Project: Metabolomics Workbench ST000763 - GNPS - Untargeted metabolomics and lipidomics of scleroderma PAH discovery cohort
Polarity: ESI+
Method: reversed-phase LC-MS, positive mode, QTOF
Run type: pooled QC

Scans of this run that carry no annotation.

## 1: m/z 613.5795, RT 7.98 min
Large, over 15%: m/z 578.521
Small, up to 15%: m/z 313.273, 314.277, 339.290, 340.293, 596.532

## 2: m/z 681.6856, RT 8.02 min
Large, over 15%: m/z 88.113, 496.271, 552.330, 608.391, 664.458, 681.683
Small, up to 15%: m/z 59.064, 60.066, 60.083, 339.288, 495.262, 551.330, 551.347, 576.574, 594.582, 622.184, 643.508, 643.536

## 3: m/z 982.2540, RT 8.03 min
Large, over 15%: m/z 982.257
Small, up to 15%: m/z 147.067, 221.085, 223.059, 281.053, 299.069, 341.014, 355.072, 371.106, 415.018, 429.095, 445.118, 489.072, 503.109, 519.142, 595.133, 644.530, 837.663, 837.690, 838.679, 849.654, 853.662, 900.682, 922.451, 922.482, 922.644, 922.681, 924.690

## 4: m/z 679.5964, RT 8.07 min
Large, over 15%: m/z 59.063, 602.584
Small, up to 15%: m/z 60.065, 102.128, 262.253, 369.347, 379.290, 380.286, 381.307, 382.304, 581.557, 584.554, 585.569, 602.525, 603.582, 603.610, 620.583, 620.608, 621.582, 644.547, 662.551, 662.626

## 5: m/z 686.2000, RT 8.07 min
Large, over 15%: m/z 686.198
Small, up to 15%: m/z 73.048, 147.067, 207.039, 209.029, 221.088, 267.000, 281.052, 283.057, 341.020, 341.036, 342.003, 342.018, 342.035, 343.017, 355.071, 356.083, 357.044, 357.069, 400.975, 429.082, 430.088, 431.085, 491.071, 621.364, 635.399

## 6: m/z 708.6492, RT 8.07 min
Large, over 15%: m/z 88.113, 603.594
Small, up to 15%: m/z 89.115, 262.253, 585.574, 603.566, 621.576, 621.613, 663.456, 667.219, 668.242, 690.645, 691.481

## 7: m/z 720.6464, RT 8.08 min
Large, over 15%: m/z 100.114, 579.534, 603.584, 720.644
Small, up to 15%: m/z 101.108, 184.082, 262.254, 263.262, 313.145, 321.220, 351.219, 352.224, 369.352, 391.287, 573.573, 602.586, 605.541, 621.596, 621.613, 629.605, 629.618, 659.492, 660.473, 660.502, 685.662, 685.708, 703.678, 703.712

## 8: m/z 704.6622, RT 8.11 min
Large, over 15%: m/z 704.667
Small, up to 15%: m/z 59.064, 184.073, 185.077, 317.210, 336.230, 369.350, 370.363, 628.612, 646.606

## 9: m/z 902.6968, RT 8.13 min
Large, over 15%: m/z 815.699, 902.696
Small, up to 15%: m/z 184.074, 843.611

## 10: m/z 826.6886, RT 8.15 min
Large, over 15%: m/z 184.073, 778.606, 815.700
Small, up to 15%: m/z 654.616, 816.699

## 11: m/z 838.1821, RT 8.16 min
Large, over 15%: m/z 654.614, 655.618, 778.605, 779.611, 838.182

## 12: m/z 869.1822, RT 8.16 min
Large, over 15%: m/z 778.605, 837.682, 869.177
Small, up to 15%: m/z 654.608, 821.697, 838.677, 838.706, 841.601

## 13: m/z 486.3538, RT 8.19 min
Large, over 15%: m/z 88.114, 427.327, 486.351
Small, up to 15%: m/z 59.065, 102.126, 162.947, 264.267, 399.242, 399.260, 418.324, 427.827, 435.816, 451.334, 451.423, 456.840

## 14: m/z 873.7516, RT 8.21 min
Large, over 15%: m/z 184.073, 786.596, 815.698

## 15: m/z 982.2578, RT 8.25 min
Large, over 15%: m/z 371.101, 982.255
Small, up to 15%: m/z 223.064, 266.999, 281.050, 297.081, 341.017, 355.069, 415.037, 429.087, 445.119, 503.107, 519.138

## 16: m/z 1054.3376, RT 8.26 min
Large, over 15%: m/z 1054.335
Small, up to 15%: m/z 88.112, 89.118, 837.681, 851.694, 852.700, 934.541, 950.647, 950.674, 971.452, 994.581

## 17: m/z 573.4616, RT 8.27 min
Large, over 15%: m/z 59.063, 88.114
Small, up to 15%: m/z 183.174, 440.383, 555.552

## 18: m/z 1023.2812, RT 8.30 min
Large, over 15%: m/z 834.677, 1023.273
Small, up to 15%: m/z 59.061, 413.270, 633.515, 834.723, 851.712, 963.593, 1006.765

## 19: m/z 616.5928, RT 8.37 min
Large, over 15%: m/z 262.253, 557.165, 581.539, 616.596
Small, up to 15%: m/z 88.114, 102.129, 280.263, 313.278, 314.278, 315.282, 328.294, 329.299, 341.304, 342.310, 343.309, 498.148, 579.527, 580.550, 599.553

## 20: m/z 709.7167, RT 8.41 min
Large, over 15%: m/z 88.113, 604.602, 709.717
Small, up to 15%: m/z 264.268, 586.592, 622.613

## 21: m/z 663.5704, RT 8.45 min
Large, over 15%: m/z 369.349, 663.568
Small, up to 15%: m/z 161.135, 277.218, 295.226, 367.340, 370.356, 477.445, 495.268, 549.461, 562.402, 576.417, 607.396

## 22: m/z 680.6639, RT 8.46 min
Large, over 15%: m/z 663.452, 680.664
Small, up to 15%: m/z 59.063, 263.238, 295.229, 369.353, 381.303, 383.315, 407.314, 409.335, 435.347, 439.208, 463.387, 495.272, 519.438, 547.469, 551.331, 575.498, 603.531, 604.602, 607.392, 645.560, 662.649, 663.567, 670.604

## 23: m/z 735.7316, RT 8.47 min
Large, over 15%: m/z 88.113, 735.732
Small, up to 15%: m/z 264.270, 630.619, 636.629, 648.626, 733.395

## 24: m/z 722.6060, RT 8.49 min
Large, over 15%: m/z 369.352, 722.603
Small, up to 15%: m/z 301.216, 319.226, 687.567

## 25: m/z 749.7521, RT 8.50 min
Large, over 15%: m/z 102.129, 749.746
Small, up to 15%: m/z 88.117, 101.104, 184.076, 294.115, 308.301, 369.346, 430.328, 432.345, 461.324, 616.170, 630.616, 632.618, 648.622, 650.634, 654.114, 654.145, 662.434, 662.459, 689.545, 689.576, 732.646

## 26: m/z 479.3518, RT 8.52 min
Large, over 15%: m/z 88.113, 89.116

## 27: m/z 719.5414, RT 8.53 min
Large, over 15%: m/z 88.113, 719.534
Small, up to 15%: m/z 266.288, 369.338, 369.357, 370.360, 603.532, 604.539, 614.618, 632.625, 702.561, 717.437

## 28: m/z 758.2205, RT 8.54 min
Large, over 15%: m/z 758.220
Small, up to 15%: m/z 147.066, 184.073, 207.032, 221.086, 267.000, 281.051, 295.107, 326.964, 341.018, 355.070, 415.036, 429.089, 503.107, 741.188

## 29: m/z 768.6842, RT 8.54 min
Large, over 15%: m/z 768.683
Small, up to 15%: m/z 88.113, 184.072, 282.278, 308.285, 309.301, 310.310, 340.276, 363.283, 389.308, 495.386, 495.417, 514.358, 551.509, 579.541, 627.535, 670.587, 686.597, 692.538, 706.598, 706.620, 708.566, 709.516, 750.539, 750.669, 751.545, 751.714, 766.217

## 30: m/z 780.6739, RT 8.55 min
Large, over 15%: m/z 597.488, 745.621, 780.666
Small, up to 15%: m/z 100.115, 102.127, 133.102, 146.982, 184.070, 221.048, 223.050, 351.175, 392.294, 461.293, 474.334, 475.326, 481.384, 507.406, 575.487, 577.507, 577.522, 639.560, 676.584, 676.615, 685.549, 720.552, 721.470, 762.681, 763.618

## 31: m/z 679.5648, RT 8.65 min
Large, over 15%: m/z 293.212, 311.222, 369.353, 679.560
Small, up to 15%: m/z 161.132, 339.283, 340.283, 581.556, 619.185, 644.542, 644.572, 644.591, 661.636, 662.571, 662.686

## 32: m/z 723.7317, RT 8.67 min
Large, over 15%: m/z 88.113, 369.351, 370.355, 618.615, 723.731
Small, up to 15%: m/z 264.269, 319.227, 600.609, 636.627, 688.572, 706.583

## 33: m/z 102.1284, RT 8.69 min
Large, over 15%: m/z 60.048, 60.084, 102.129
Small, up to 15%: m/z 57.072, 58.068, 74.099

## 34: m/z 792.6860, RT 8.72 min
Large, over 15%: m/z 88.113, 792.681
Small, up to 15%: m/z 306.278, 369.347, 387.294, 389.311, 603.525, 607.553

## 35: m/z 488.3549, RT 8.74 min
Large, over 15%: m/z 277.204, 359.211, 430.377, 471.332, 488.357
Small, up to 15%: m/z 88.113, 97.078, 102.129, 133.088, 147.083, 165.089, 233.188, 405.235, 471.353

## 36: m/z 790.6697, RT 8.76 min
Large, over 15%: m/z 605.548, 790.661
Small, up to 15%: m/z 88.113, 111.091, 184.072, 185.074, 479.402, 573.476, 601.521, 647.540, 649.642, 684.607, 684.639, 705.544, 705.591, 705.651, 731.496, 737.513, 754.618, 755.720, 756.574, 772.560, 772.743, 773.449, 773.637, 788.108, 788.719

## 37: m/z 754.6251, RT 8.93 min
Large, over 15%: m/z 672.624, 713.379, 754.631
Small, up to 15%: m/z 102.128, 633.635, 712.374, 737.550

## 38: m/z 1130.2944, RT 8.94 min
Large, over 15%: m/z 1130.289
Small, up to 15%: m/z 266.999, 281.050, 297.083, 341.015, 355.069, 371.101, 415.035, 429.088, 445.119, 503.108, 519.138

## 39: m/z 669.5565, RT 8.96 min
Large, over 15%: m/z 369.351, 669.558
Small, up to 15%: m/z 135.117, 147.119, 161.132, 243.213, 301.215, 367.334, 634.583

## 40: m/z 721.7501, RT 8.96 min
Large, over 15%: m/z 88.113, 721.753
Small, up to 15%: m/z 369.350, 370.354, 397.276, 451.222, 580.537, 616.643, 634.650, 662.143, 686.556, 686.611, 704.569, 704.621

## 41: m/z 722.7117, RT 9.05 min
Large, over 15%: m/z 722.712
Small, up to 15%: m/z 59.063, 88.113, 339.291, 369.355, 423.345, 425.363, 437.364, 449.361, 451.377, 463.380, 465.398, 477.395, 505.429, 521.446, 521.464, 522.528, 535.460, 547.468, 561.489, 575.506, 589.523, 607.564, 646.648, 687.618, 704.690, 705.505, 705.605

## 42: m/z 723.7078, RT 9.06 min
Large, over 15%: m/z 723.714
Small, up to 15%: m/z 59.063, 88.113, 102.129, 264.267, 369.354, 370.363, 424.344, 425.358, 426.370, 438.363, 449.363, 450.374, 464.373, 548.477, 576.503, 607.386, 608.564, 622.658, 628.657, 646.647, 647.656, 663.453, 664.662, 705.688, 706.498, 706.617, 721.304

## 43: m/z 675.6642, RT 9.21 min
Large, over 15%: m/z 360.350, 640.625, 642.470, 642.665
Small, up to 15%: m/z 281.284, 638.586, 641.687, 642.090, 642.295, 642.881, 658.636, 675.662

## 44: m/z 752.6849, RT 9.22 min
Large, over 15%: m/z 88.113, 752.679
Small, up to 15%: m/z 74.098, 711.379

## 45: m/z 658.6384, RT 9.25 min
Large, over 15%: m/z 360.352, 640.627, 658.643

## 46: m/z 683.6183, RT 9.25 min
Large, over 15%: m/z 369.352, 370.355, 648.577, 683.628
Small, up to 15%: m/z 279.232, 367.336, 368.339

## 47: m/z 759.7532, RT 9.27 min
Large, over 15%: m/z 102.129, 184.073, 759.755
Small, up to 15%: m/z 88.114, 100.111, 185.077, 268.193, 337.242, 640.626, 696.554, 696.580

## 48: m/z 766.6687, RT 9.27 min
Large, over 15%: m/z 681.622, 766.667
Small, up to 15%: m/z 88.113, 102.129, 184.074, 469.398, 661.660, 679.679, 684.661, 704.591, 749.629, 764.190

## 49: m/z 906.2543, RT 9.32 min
Large, over 15%: m/z 355.071, 429.090, 906.259
Small, up to 15%: m/z 147.066, 207.032, 221.085, 266.999, 281.052, 295.104, 341.019, 369.123, 400.986, 415.037, 489.056, 503.107, 577.127, 651.146, 889.233

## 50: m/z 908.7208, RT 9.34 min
Large, over 15%: m/z 597.487, 599.504, 891.706
Small, up to 15%: m/z 337.277, 355.069, 431.091, 573.492, 611.468, 613.487, 873.708

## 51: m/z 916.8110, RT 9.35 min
Large, over 15%: m/z 603.532, 881.758
Small, up to 15%: m/z 597.485, 599.501, 601.518, 602.517, 616.502, 617.510, 618.516, 619.521, 863.746, 899.762
